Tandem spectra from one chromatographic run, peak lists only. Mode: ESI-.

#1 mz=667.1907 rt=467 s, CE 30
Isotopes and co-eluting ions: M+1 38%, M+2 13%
62.943	784
171.092	945
235.057	999
299.817	911
411.921	929
430.165	892

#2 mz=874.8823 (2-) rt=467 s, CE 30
164.071	175
226.118	172
241.130	184
258.093	761
276.103	999
452.183	145
494.254	409
549.193	256
604.262	185
714.277	738
715.274	201
999.480	270
1044.467	139
1209.525	197

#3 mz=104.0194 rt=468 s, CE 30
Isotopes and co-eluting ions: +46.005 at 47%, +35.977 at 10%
50.455	594
50.977	510
53.606	609
54.912	623
68.198	637
72.123	999
73.193	576
76.952	647
83.208	692

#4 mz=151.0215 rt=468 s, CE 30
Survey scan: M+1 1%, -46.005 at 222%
92.928	60
104.020	86
105.016	999
130.992	157

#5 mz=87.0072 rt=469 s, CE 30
58.997	366
69.851	329
87.007	999

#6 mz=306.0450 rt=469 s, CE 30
130.015	119
131.012	280
173.027	91
174.024	786
175.019	999
218.031	77
244.026	124
245.023	70
261.044	63
262.039	165
263.035	97
287.040	195
288.034	711
289.033	181

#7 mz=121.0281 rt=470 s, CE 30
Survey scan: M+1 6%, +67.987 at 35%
70.737	190
74.430	52
82.992	62
108.316	53
121.028	999

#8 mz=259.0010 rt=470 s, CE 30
72.940	71
128.023	226
129.020	999
130.015	731
141.899	55
154.992	495
174.997	906
195.004	174
215.012	63
216.039	269
217.033	213
238.992	81
241.038	60
242.035	127

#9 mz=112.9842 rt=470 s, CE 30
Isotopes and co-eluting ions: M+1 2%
68.994	999
112.985	49

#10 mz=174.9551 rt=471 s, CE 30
118.965	97
146.959	999
154.992	52
160.976	57
174.956	126

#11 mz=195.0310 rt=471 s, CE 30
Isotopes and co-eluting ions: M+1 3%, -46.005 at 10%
61.009	54
72.937	71
89.003	252
92.928	61
116.999	92
130.991	999
154.991	163
160.842	353
174.997	122
181.792	54
190.999	72
193.015	103
195.030	127

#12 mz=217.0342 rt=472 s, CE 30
86.009	58
87.005	52
112.984	21
130.015	22
131.012	15
152.996	20
156.989	11
172.027	17
176.997	11
183.954	11
197.001	17
199.022	20
200.019	28
217.033	999

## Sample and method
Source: Homo sapiens
Mass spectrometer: Agilent 6545 QTOF
Study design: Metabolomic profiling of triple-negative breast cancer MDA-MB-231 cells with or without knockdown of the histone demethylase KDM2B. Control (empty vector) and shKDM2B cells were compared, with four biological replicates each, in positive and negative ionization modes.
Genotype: KDM2B knockdown (shKDM2B)
Strain: MDA-MB-231
Material: breast cancer cells
Extract: 80% methanol
Sample: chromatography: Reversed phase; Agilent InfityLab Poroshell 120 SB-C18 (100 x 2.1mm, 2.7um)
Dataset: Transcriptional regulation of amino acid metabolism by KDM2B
